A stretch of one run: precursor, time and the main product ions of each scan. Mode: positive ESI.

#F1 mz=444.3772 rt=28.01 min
{"Mz": [436.1517, 429.1519, 428.5058, 427.3969, 426.4541, 417.4286, 416.3543, 409.4200, 402.2300, 397.6739, 388.4008, 387.3454, 386.3811, 385.3086, 384.2471, 383.3419, 382.3812, 370.2500, 360.0398, 359.0968, 340.2741, 311.3587, 300.3414, 285.2260, 269.2189, 246.2789, 229.1060, 197.1320, 195.1487, 193.1006, 188.2021, 181.0293, 136.8715, 109.0620, 100.0804], "ab": [3, 7, 3, 33, 100, 2, 3, 3, 4, 3, 18, 7, 9, 7, 15, 2, 2, 4, 5, 6, 5, 22, 75, 3, 3, 3, 4, 3, 3, 3, 7, 2, 2, 3, 2]}

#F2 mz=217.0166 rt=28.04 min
{"Mz": [199.0742, 189.1575, 175.9378, 175.1006, 173.0440, 161.0738, 157.9790, 157.0215, 155.0778, 147.8347, 147.1760, 144.9397, 129.0620, 119.0147, 110.9590, 109.0299, 83.0449], "ab": [60, 12, 18, 12, 84, 20, 5, 100, 42, 2, 4, 3, 8, 3, 3, 3, 4]}

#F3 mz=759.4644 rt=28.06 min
{"Mz": [742.5068, 741.6343, 723.4965, 716.0418, 701.6539, 700.5474, 699.3896, 686.3974, 685.5024, 674.7485, 648.4060, 647.5973, 646.8024, 630.2930, 629.1518, 628.2127, 605.6956, 604.4959, 574.2751, 559.6154, 524.3092, 523.1861, 505.1351, 504.2371, 503.1360, 489.3788, 468.2075, 466.9065, 430.1974, 329.3098, 281.0974, 219.0885, 217.1230, 184.9599, 183.9938, 163.0739], "ab": [13, 19, 6, 9, 7, 9, 17, 23, 9, 13, 4, 4, 4, 67, 6, 10, 21, 5, 6, 6, 100, 5, 5, 6, 5, 4, 24, 4, 5, 4, 7, 24, 11, 4, 19, 6]}

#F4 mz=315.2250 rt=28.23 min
{"Mz": [298.2105, 297.2715, 296.3531, 287.1642, 275.0794, 273.9450, 273.1292, 269.1950, 259.2579, 256.9946, 255.9842, 255.0870, 254.2157, 241.1495, 239.2386, 217.2176, 213.1141, 211.0635, 203.0943, 193.1179, 192.0640, 189.0740, 187.0273, 179.1433, 177.1062, 175.1265, 169.0761, 165.1325, 137.1269, 129.1119, 124.8544, 123.0093, 117.0020, 97.1032, 95.0767], "ab": [8, 100, 58, 4, 3, 5, 2, 15, 2, 4, 3, 7, 3, 8, 2, 4, 6, 3, 7, 5, 3, 3, 9, 5, 3, 3, 3, 2, 3, 3, 3, 4, 10, 4, 2]}

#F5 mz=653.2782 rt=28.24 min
{"Mz": [653.2798, 597.2180, 541.1552, 485.0934, 409.0620, 385.1586, 352.9996, 329.0963, 99.0257], "ab": [42, 100, 53, 4, 15, 3, 3, 15, 3]}

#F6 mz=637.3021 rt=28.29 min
{"Mz": [637.3021, 581.2404, 525.1774, 469.1153, 449.1480, 393.0849, 337.0223], "ab": [81, 100, 35, 4, 4, 16, 5]}

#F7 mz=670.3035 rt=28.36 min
{"Mz": [653.9133, 653.3027, 651.9240, 614.4111, 612.5432, 611.4702, 610.2359, 585.1375, 296.3387], "ab": [4, 100, 2, 7, 5, 3, 5, 3, 3]}

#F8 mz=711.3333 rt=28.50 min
{"Mz": [703.3185, 694.4576, 693.5671, 692.6938, 679.4359, 675.2224, 668.5485, 667.4821, 666.6650, 655.5034, 653.4370, 652.6970, 651.5579, 650.3898, 637.7045, 637.0211, 635.6336, 627.3653, 626.2167, 613.7855, 609.5422, 597.4697, 591.5829, 587.5037, 586.7183, 565.6266, 564.5745, 551.1736, 527.6785, 520.3119, 482.5851, 418.7004, 369.3504, 343.1955, 315.3118, 219.2147], "ab": [4, 19, 16, 5, 4, 6, 5, 6, 5, 5, 100, 12, 20, 6, 3, 5, 5, 9, 6, 3, 4, 6, 8, 8, 3, 9, 4, 4, 6, 6, 3, 4, 18, 4, 11, 4]}

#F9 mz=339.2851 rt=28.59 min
{"Mz": [321.3058, 311.3262, 309.7605, 307.2212, 304.2695, 303.3237, 297.2471, 296.2018, 293.3073, 283.2803, 281.1788, 279.1126, 275.2158, 265.3192, 263.2866, 255.1929, 254.1972, 251.2899, 239.2709, 227.2297, 225.2272, 219.2420, 209.2485, 207.0677, 199.1369, 191.2200, 177.1875, 149.1297, 135.1700, 125.1284, 121.1432, 113.0556, 111.0164, 109.1284, 97.0509, 81.0723], "ab": [100, 3, 2, 3, 6, 34, 4, 2, 4, 9, 9, 11, 3, 5, 7, 6, 4, 4, 5, 7, 2, 5, 2, 3, 2, 2, 8, 3, 3, 2, 3, 2, 6, 9, 4, 4]}

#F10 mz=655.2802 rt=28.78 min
{"Mz": [655.2822, 599.2191, 598.2187, 543.1547, 542.1599, 411.0618, 387.1577, 331.0894, 330.0984, 312.2983], "ab": [83, 100, 13, 29, 7, 5, 2, 4, 3, 3]}

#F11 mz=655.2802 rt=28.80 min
{"Mz": [638.3647, 637.4592, 600.2573, 599.2634, 598.2933, 597.6261, 595.5026, 543.1851, 387.1590, 371.2323], "ab": [17, 5, 3, 100, 13, 6, 3, 8, 2, 2]}

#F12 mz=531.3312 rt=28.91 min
{"Mz": [523.2413, 514.3329, 513.3873, 509.6860, 502.5527, 497.0240, 496.2989, 495.2778, 492.3577, 490.5838, 486.6581, 485.5052, 475.5389, 474.3583, 473.3827, 472.7656, 471.3526, 470.5538, 469.5156, 468.8907, 461.4847, 455.3778, 448.9952, 446.0823, 443.2388, 428.1172, 425.3864, 419.1427, 415.0587, 396.7563, 371.3628, 369.1295, 361.1227, 295.1932, 285.1761, 277.0148], "ab": [6, 26, 100, 5, 7, 5, 5, 10, 7, 7, 6, 5, 8, 8, 20, 6, 42, 8, 5, 5, 5, 7, 6, 12, 9, 11, 6, 9, 5, 7, 7, 9, 7, 5, 5, 5]}

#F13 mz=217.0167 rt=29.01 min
{"Mz": [202.2567, 199.0240, 189.1381, 175.8723, 175.0306, 173.0160, 161.0449, 158.0024, 157.0345, 155.0733, 151.1648, 149.0505, 147.1123, 133.1191, 129.0738, 115.0010, 111.0479, 95.0304], "ab": [2, 71, 9, 23, 12, 35, 5, 8, 100, 32, 3, 3, 3, 4, 2, 4, 4, 3]}

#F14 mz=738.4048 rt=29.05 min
{"Mz": [720.4719, 549.2809, 548.3184, 532.3638, 530.2947, 213.1098], "ab": [5, 24, 100, 4, 4, 3]}

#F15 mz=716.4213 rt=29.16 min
{"Mz": [699.7001, 698.8840, 673.4784, 660.5374, 659.8417, 658.5525, 657.6681, 656.7973, 656.1146, 642.5434, 634.9393, 631.3428, 604.4012, 603.3209, 586.4651, 548.1620, 546.5909, 531.6773, 510.3276, 508.3813, 466.0679, 452.3679, 447.3638, 410.2446, 341.2154, 285.2003, 207.0945, 191.0399, 189.1971, 184.0458, 179.1643, 165.0482, 151.0659], "ab": [17, 12, 3, 31, 4, 3, 3, 5, 2, 3, 3, 8, 17, 5, 2, 47, 6, 2, 3, 13, 4, 2, 2, 100, 2, 12, 56, 10, 3, 2, 2, 3, 3]}

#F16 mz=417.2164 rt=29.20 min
{"Mz": [399.3671, 375.2422, 363.2207, 362.1964, 361.1939, 319.2379, 305.1754], "ab": [6, 11, 13, 3, 100, 8, 3]}

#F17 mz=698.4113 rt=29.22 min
{"Mz": [681.6880, 680.5213, 643.3168, 642.3694, 639.4545, 638.3556, 612.6899, 610.6530, 600.5825, 586.4890, 508.3048, 452.2138, 191.1230], "ab": [10, 12, 3, 100, 3, 2, 2, 2, 7, 7, 30, 21, 5]}

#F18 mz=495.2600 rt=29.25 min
{"Mz": [487.0729, 478.4667, 477.4096, 463.5223, 462.5137, 459.5006, 458.8555, 452.0465, 440.3037, 439.2508, 437.5327, 436.7964, 435.3654, 423.3411, 422.3691, 421.5191, 417.4355, 413.3175, 411.0395, 409.9389, 393.3750, 383.3951, 369.4001, 365.2728, 363.2618, 335.3635, 309.1457, 301.2349, 290.2219, 289.1260, 268.2768, 259.1589, 239.1234, 227.2708, 193.1497, 183.1061], "ab": [9, 32, 100, 9, 6, 17, 13, 5, 14, 78, 7, 12, 37, 12, 5, 9, 8, 24, 13, 15, 10, 7, 16, 9, 13, 5, 8, 6, 7, 9, 7, 13, 12, 14, 6, 6]}

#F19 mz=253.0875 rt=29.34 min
{"Mz": [236.2463, 235.2090, 234.1251, 225.1919, 220.7722, 217.1613, 210.9523, 207.0748, 197.1500, 196.1509, 194.9667, 192.9746, 183.1879, 179.1338, 178.1783, 177.1218, 174.9534, 169.0168, 165.1350, 151.0569, 147.1083, 142.0902, 139.0408, 138.0453, 137.0316, 125.1241, 123.0956, 120.9710, 111.1224, 109.0479, 95.1263, 81.0654, 59.0081], "ab": [12, 100, 3, 2, 2, 15, 62, 7, 3, 22, 65, 41, 4, 4, 3, 5, 4, 11, 4, 8, 2, 2, 6, 8, 7, 3, 5, 2, 7, 3, 7, 2, 20]}

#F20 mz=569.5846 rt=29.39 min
{"Mz": [522.5207, 296.6926, 286.3003, 285.2970, 284.2938, 259.1899, 207.8453, 202.9047, 178.7946, 170.9463, 164.9206, 137.1088, 128.9536], "ab": [2, 2, 52, 100, 56, 3, 2, 2, 2, 3, 3, 2, 4]}

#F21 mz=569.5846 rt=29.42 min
{"Mz": [569.5819, 551.4698, 286.2687, 285.2701, 284.2760], "ab": [4, 3, 52, 100, 52]}

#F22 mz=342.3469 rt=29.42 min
{"Mz": [325.9845, 324.3250, 312.3255, 300.3245, 298.3110, 282.3145], "ab": [4, 100, 2, 10, 4, 95]}

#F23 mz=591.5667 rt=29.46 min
{"Mz": [582.9000, 575.5413, 574.4937, 573.4736, 569.2972, 560.3260, 555.4272, 549.7159, 547.1691, 545.5425, 535.3103, 534.4550, 533.4319, 532.3244, 531.4289, 517.4329, 515.4119, 510.3417, 509.4136, 507.3736, 505.9697, 504.6089, 503.4843, 472.7283, 471.4398, 461.3658, 428.8401, 419.4196, 417.2741, 349.2361, 308.2328, 307.2196, 306.2686, 285.1470, 219.2714, 195.0267], "ab": [7, 21, 89, 100, 11, 5, 8, 5, 16, 7, 9, 8, 15, 9, 36, 7, 8, 5, 6, 18, 12, 11, 9, 13, 7, 9, 5, 7, 6, 7, 57, 94, 73, 9, 6, 5]}

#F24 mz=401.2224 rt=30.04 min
{"Mz": [392.8336, 384.4692, 383.4384, 382.4634, 365.3900, 355.3975, 346.1815, 345.2057, 311.3661, 300.3058, 279.3319], "ab": [2, 3, 19, 3, 5, 4, 12, 100, 4, 4, 2]}

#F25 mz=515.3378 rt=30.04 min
{"Mz": [497.3141, 459.2643, 441.2546, 403.2023, 385.1939, 347.1402, 283.1176, 225.8087, 215.8285, 202.0128, 164.9197, 128.9542], "ab": [4, 100, 32, 19, 4, 4, 2, 2, 2, 2, 2, 4]}

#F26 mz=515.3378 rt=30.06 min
{"Mz": [498.3911, 497.4429, 471.4756, 459.3166, 457.3603, 455.4091, 441.3705, 430.7608], "ab": [2, 21, 2, 100, 4, 4, 21, 3]}

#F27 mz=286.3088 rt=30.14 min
{"Mz": [286.3096, 268.2992], "ab": [100, 3]}

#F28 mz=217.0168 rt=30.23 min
{"Mz": [199.8547, 199.0637, 198.1914, 189.1818, 176.0264, 175.1003, 173.0541, 161.0399, 157.9412, 156.9737, 155.0249, 143.0280, 135.1190, 133.0439, 129.0714, 111.0502, 95.0782], "ab": [4, 61, 5, 5, 10, 10, 37, 7, 6, 100, 40, 9, 3, 3, 14, 7, 5]}

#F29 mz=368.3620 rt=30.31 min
{"Mz": [351.3058, 350.3551, 340.3894, 337.3915, 333.3887, 332.3970, 326.3350, 324.3865, 323.3796, 310.3157, 287.0093, 187.0082], "ab": [7, 32, 100, 2, 2, 4, 6, 5, 3, 2, 2, 2]}

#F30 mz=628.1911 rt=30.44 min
{"Mz": [621.5132, 611.5211, 610.7641, 609.8145, 593.0372, 591.8508, 586.9045, 584.4980, 583.5975, 570.7309, 569.5291, 568.8205, 567.8900, 546.4620, 545.5117, 543.1402, 541.3940, 540.3978, 516.5589, 515.7396, 480.1276, 453.0050, 445.1964, 439.4055, 429.1777, 415.2817, 388.9371, 371.0929, 355.1188, 353.2357, 342.3243, 341.3496, 297.1042, 286.2013, 223.0139, 206.8911], "ab": [3, 12, 20, 13, 24, 5, 7, 2, 4, 13, 9, 3, 4, 3, 3, 8, 2, 4, 3, 2, 3, 5, 33, 3, 3, 3, 5, 100, 15, 2, 7, 17, 3, 2, 32, 3]}

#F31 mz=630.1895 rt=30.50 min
{"Mz": [621.1511, 612.5903, 611.6855, 595.0812, 588.9050, 587.5851, 586.6609, 573.1021, 572.3332, 571.3896, 570.4875, 569.3423, 554.3544, 544.6986, 525.5263, 518.4485, 453.3525, 447.1578, 445.1847, 420.2632, 373.1989, 372.0891, 371.0387, 357.0601, 356.0495, 355.1671, 352.9960, 343.3346, 341.3081, 305.2621, 242.1411, 224.9868, 224.0853, 223.0127, 208.9605, 206.9282], "ab": [7, 52, 37, 49, 16, 7, 8, 15, 15, 9, 26, 10, 8, 26, 9, 15, 8, 47, 20, 8, 100, 30, 35, 10, 16, 14, 7, 8, 9, 8, 8, 27, 17, 42, 9, 7]}

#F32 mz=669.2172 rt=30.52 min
{"Mz": [652.2374, 651.5887, 650.6061, 639.3721, 633.5320, 627.5836, 625.2070, 617.0690, 613.7051, 611.3798, 609.3465, 607.6349, 606.5422, 595.5723, 593.5563, 588.2470, 585.1248, 584.1515, 581.4794, 575.6664, 571.7004, 556.5266, 549.3318, 545.5073, 537.3823, 508.4694, 478.1993, 475.3094, 448.1090, 395.3965, 384.3814, 347.2534, 341.1923, 340.0562, 295.2808, 283.2422], "ab": [32, 100, 50, 15, 20, 25, 10, 15, 28, 55, 19, 13, 11, 17, 11, 11, 24, 50, 17, 10, 26, 19, 33, 16, 10, 14, 14, 16, 23, 14, 21, 11, 20, 16, 73, 16]}

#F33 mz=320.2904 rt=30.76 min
{"Mz": [303.2540, 302.3083, 301.2653, 293.2592, 291.3049, 279.2054, 275.7016, 274.3303, 262.3010, 261.1222, 260.0887, 259.2063, 249.2708, 239.0729, 238.0359, 234.9109, 233.2845, 232.2821, 227.1862, 210.2501, 208.1620, 205.2192, 204.2029, 201.8070, 191.1245, 174.1758, 169.1297, 159.1095, 150.1395, 149.1060, 141.0865, 137.8983, 128.8773, 111.0054, 98.0978, 96.0685], "ab": [62, 100, 8, 8, 9, 23, 12, 10, 23, 17, 9, 6, 14, 38, 6, 16, 6, 10, 8, 8, 7, 13, 9, 6, 5, 10, 5, 5, 6, 5, 6, 9, 6, 6, 8, 7]}

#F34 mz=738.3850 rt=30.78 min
{"Mz": [729.8478, 728.6971, 725.4998, 723.7853, 721.5668, 720.7217, 702.7980, 695.4259, 682.3843, 681.3056, 680.6054, 679.6329, 678.3106, 664.6984, 662.5128, 656.1493, 654.0427, 653.1932, 650.4131, 640.5318, 639.4510, 606.5502, 588.3013, 571.4901, 549.4103, 548.3091, 546.3649, 476.6739, 380.1001, 374.1127, 361.2726, 294.8185], "ab": [6, 2, 2, 2, 9, 10, 3, 100, 8, 5, 6, 5, 7, 4, 2, 3, 6, 8, 3, 2, 4, 2, 3, 2, 7, 61, 2, 5, 4, 2, 2, 2]}

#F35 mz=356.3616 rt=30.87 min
{"Mz": [338.3408, 295.2991, 287.0061, 286.0092, 285.0088, 271.9462, 268.9954, 267.9982, 266.9981, 242.0693, 213.1750, 173.9228, 128.9530, 103.0742], "ab": [86, 27, 48, 93, 60, 6, 46, 100, 47, 5, 5, 6, 13, 7]}

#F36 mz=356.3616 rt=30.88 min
{"Mz": [341.1378, 339.9721, 339.2006, 338.2999, 329.2251, 328.3686, 327.2700, 326.2533, 315.1974, 312.3127, 310.2340, 308.2886, 300.1202, 298.3654, 297.1890, 296.2233, 295.1933, 287.0414, 286.0518, 285.0454, 282.2655, 281.1342, 272.0969, 270.9105, 268.9773, 267.9758, 267.0258, 255.2922, 240.0863, 216.1620, 197.1770, 175.1269, 135.0081], "ab": [2, 3, 24, 100, 2, 5, 2, 5, 3, 2, 19, 3, 2, 2, 17, 13, 22, 6, 12, 5, 3, 2, 5, 4, 22, 65, 10, 2, 3, 2, 5, 2, 2]}

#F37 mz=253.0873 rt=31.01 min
{"Mz": [236.2043, 235.1458, 225.2003, 218.2297, 217.2177, 212.1006, 211.0903, 209.0975, 207.1535, 196.1322, 195.0184, 194.1721, 192.9345, 189.0923, 177.0417, 176.0548, 175.0928, 168.9119, 165.1999, 161.0191, 153.0721, 151.0656, 139.0492, 138.0266, 137.1363, 133.0866, 128.9612, 125.0942, 123.0199, 111.0539, 109.0879, 97.0627, 95.0826, 83.0948, 59.0593], "ab": [21, 100, 7, 3, 5, 7, 65, 3, 12, 23, 54, 5, 33, 8, 6, 2, 5, 6, 5, 2, 2, 6, 8, 9, 8, 3, 3, 4, 10, 7, 5, 5, 3, 6, 28]}

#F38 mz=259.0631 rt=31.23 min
{"Mz": [259.0645, 241.1574, 219.9206, 217.0176, 211.0596, 189.1263, 175.1137, 156.9604, 114.9132, 101.9665], "ab": [100, 2, 2, 10, 2, 2, 2, 8, 4, 2]}

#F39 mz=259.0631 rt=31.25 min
{"Mz": [242.7732, 242.0845, 241.2209, 231.0218, 227.0999, 225.1805, 224.1283, 217.0802, 212.0585, 211.0675, 203.0677, 200.9633, 199.9165, 199.0534, 198.0493, 197.0324, 189.0801, 187.1367, 185.0638, 184.1076, 174.0929, 169.0379, 167.1620, 163.0802, 161.1018, 159.0613, 157.0188, 151.0157, 149.0571, 146.9366, 143.0402, 134.9988, 133.0635, 128.8380, 109.1457, 86.0776], "ab": [21, 5, 100, 15, 56, 6, 8, 27, 5, 8, 50, 11, 9, 20, 3, 3, 13, 13, 16, 3, 4, 27, 8, 3, 9, 5, 28, 17, 6, 10, 3, 14, 36, 10, 5, 4]}

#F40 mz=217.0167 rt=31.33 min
{"Mz": [199.8718, 199.0210, 189.2379, 176.0097, 175.0389, 172.9960, 161.1629, 158.1634, 157.0280, 155.0038, 147.1294, 133.0612, 131.0150, 129.0271, 115.0176, 111.0545], "ab": [3, 42, 3, 25, 13, 63, 9, 7, 100, 52, 3, 9, 2, 3, 7, 3]}

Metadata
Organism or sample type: Homo sapiens
Acquired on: LTQ Orbitrap Velos
Method: lipidomics, positive mode
Treatment: mock infection
Material: Calu-3 2B4 cells
Time: 18 hours
Study: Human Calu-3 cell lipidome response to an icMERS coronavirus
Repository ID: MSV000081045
